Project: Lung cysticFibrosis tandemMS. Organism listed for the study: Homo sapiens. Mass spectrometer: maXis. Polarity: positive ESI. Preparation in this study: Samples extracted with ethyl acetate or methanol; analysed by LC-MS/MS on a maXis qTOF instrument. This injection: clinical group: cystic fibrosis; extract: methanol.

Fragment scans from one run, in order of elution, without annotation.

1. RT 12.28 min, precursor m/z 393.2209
| Product m/z | I(rel) |
| ----- | ----- |
| 124.0765 | 0.94 |
| 213.1801 | 0.87 |
| 223.0193 | 0.83 |
| 226.9494 | 0.76 |
| 255.0460 | 0.95 |
| 305.6717 | 0.90 |
| 325.0731 | 1.00 |
| 346.3180 | 0.86 |
| 346.7476 | 0.73 |
| 391.2062 | 0.90 |

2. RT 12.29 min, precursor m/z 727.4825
| Product m/z | I(rel) |
| ----- | ----- |
| 184.0719 | 1.00 |
| 226.9525 | 0.22 |
| 227.1412 | 0.26 |
| 411.3470 | 0.27 |
| 420.8881 | 0.24 |
| 481.2735 | 0.23 |
| 522.4876 | 0.23 |
| 525.3474 | 0.23 |
| 725.4313 | 0.25 |
| 725.7114 | 0.22 |

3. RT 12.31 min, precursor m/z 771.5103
| Product m/z | I(rel) |
| ----- | ----- |
| 146.9834 | 0.38 |
| 226.9480 | 0.96 |
| 362.9283 | 0.70 |
| 430.9108 | 1.00 |
| 498.9030 | 0.70 |
| 517.4177 | 0.40 |
| 566.8892 | 0.67 |
| 700.4888 | 0.38 |
| 768.4647 | 0.48 |
| 769.4675 | 0.70 |

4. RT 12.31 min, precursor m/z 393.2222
| Product m/z | I(rel) |
| ----- | ----- |
| 123.9658 | 1.00 |
| 138.0939 | 0.91 |
| 149.0213 | 0.68 |
| 158.9620 | 0.74 |
| 187.0160 | 0.91 |
| 226.9525 | 0.71 |
| 248.8787 | 0.74 |
| 249.0796 | 0.75 |
| 271.1438 | 0.72 |
| 323.1714 | 1.00 |

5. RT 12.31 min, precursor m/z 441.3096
| Product m/z | I(rel) |
| ----- | ----- |
| 154.0318 | 0.47 |
| 315.1107 | 0.51 |
| 352.1068 | 0.49 |
| 372.7121 | 0.56 |
| 399.2637 | 0.52 |
| 401.2870 | 0.50 |
| 417.2758 | 0.64 |
| 438.2381 | 1.00 |
| 439.2389 | 0.99 |
| 439.3348 | 0.66 |

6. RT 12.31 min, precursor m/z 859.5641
| Product m/z | I(rel) |
| ----- | ----- |
| 189.0895 | 0.26 |
| 302.2346 | 0.25 |
| 313.2735 | 0.26 |
| 375.2051 | 0.25 |
| 855.2086 | 0.39 |
| 856.2012 | 0.99 |
| 856.5909 | 0.30 |
| 856.6793 | 0.31 |
| 856.7939 | 0.34 |
| 857.2067 | 1.00 |

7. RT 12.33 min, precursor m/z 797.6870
| Product m/z | I(rel) |
| ----- | ----- |
| 139.1477 | 0.41 |
| 184.0769 | 0.70 |
| 265.2570 | 1.00 |
| 339.2857 | 0.43 |
| 493.4259 | 0.49 |
| 494.4255 | 0.81 |
| 517.4130 | 0.45 |
| 541.4278 | 0.44 |
| 597.4731 | 0.46 |
| 795.6490 | 0.66 |

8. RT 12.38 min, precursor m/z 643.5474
| Product m/z | I(rel) |
| ----- | ----- |
| 264.2665 | 0.30 |
| 277.2172 | 0.30 |
| 337.2767 | 0.40 |
| 340.2917 | 0.30 |
| 341.3017 | 0.41 |
| 369.3568 | 0.43 |
| 630.6168 | 1.00 |
| 640.4082 | 0.55 |
| 640.5024 | 0.41 |
| 641.4954 | 0.51 |

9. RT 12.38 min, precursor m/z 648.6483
| Product m/z | I(rel) |
| ----- | ----- |
| 252.2689 | 0.14 |
| 262.2569 | 0.14 |
| 264.2693 | 1.00 |
| 265.2724 | 0.23 |
| 282.2802 | 0.17 |
| 630.6188 | 0.78 |
| 631.6237 | 0.57 |
| 645.4350 | 0.14 |
| 645.5436 | 0.65 |
| 646.5566 | 0.48 |

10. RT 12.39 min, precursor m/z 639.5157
| Product m/z | I(rel) |
| ----- | ----- |
| 116.0534 | 0.58 |
| 156.0783 | 0.56 |
| 158.9616 | 0.62 |
| 226.9485 | 0.54 |
| 233.0353 | 0.54 |
| 272.1573 | 0.54 |
| 337.2707 | 1.00 |
| 341.2961 | 0.56 |
| 605.5621 | 0.77 |
| 637.4091 | 0.88 |

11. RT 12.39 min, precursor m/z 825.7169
| Product m/z | I(rel) |
| ----- | ----- |
| 121.0987 | 0.43 |
| 158.9672 | 0.54 |
| 184.0729 | 1.00 |
| 226.9708 | 0.47 |
| 572.4664 | 0.46 |
| 597.4964 | 0.40 |
| 638.4863 | 0.40 |
| 696.4986 | 0.49 |
| 822.5184 | 0.42 |
| 822.6839 | 0.53 |

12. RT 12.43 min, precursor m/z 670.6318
| Product m/z | I(rel) |
| ----- | ----- |
| 197.9763 | 0.59 |
| 226.9468 | 0.64 |
| 265.9636 | 1.00 |
| 284.2727 | 0.65 |
| 341.3091 | 0.66 |
| 341.8239 | 0.67 |
| 354.4032 | 0.64 |
| 401.9281 | 0.62 |
| 667.4013 | 0.98 |
| 667.5409 | 0.67 |

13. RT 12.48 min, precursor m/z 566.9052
| Product m/z | I(rel) |
| ----- | ----- |
| 158.9649 | 0.44 |
| 159.9656 | 0.15 |
| 226.9499 | 1.00 |
| 294.9396 | 0.15 |
| 362.9254 | 0.64 |
| 430.9176 | 0.29 |
| 478.3763 | 0.15 |
| 483.2317 | 0.13 |
| 564.5984 | 0.18 |
| 565.3428 | 0.14 |

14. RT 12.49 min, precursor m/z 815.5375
| Product m/z | I(rel) |
| ----- | ----- |
| 146.9839 | 0.54 |
| 150.1296 | 1.00 |
| 185.0760 | 0.68 |
| 226.9527 | 0.77 |
| 286.1470 | 0.51 |
| 344.2078 | 0.52 |
| 450.2993 | 0.55 |
| 571.9048 | 0.57 |
| 751.5068 | 0.54 |
| 813.6234 | 0.56 |
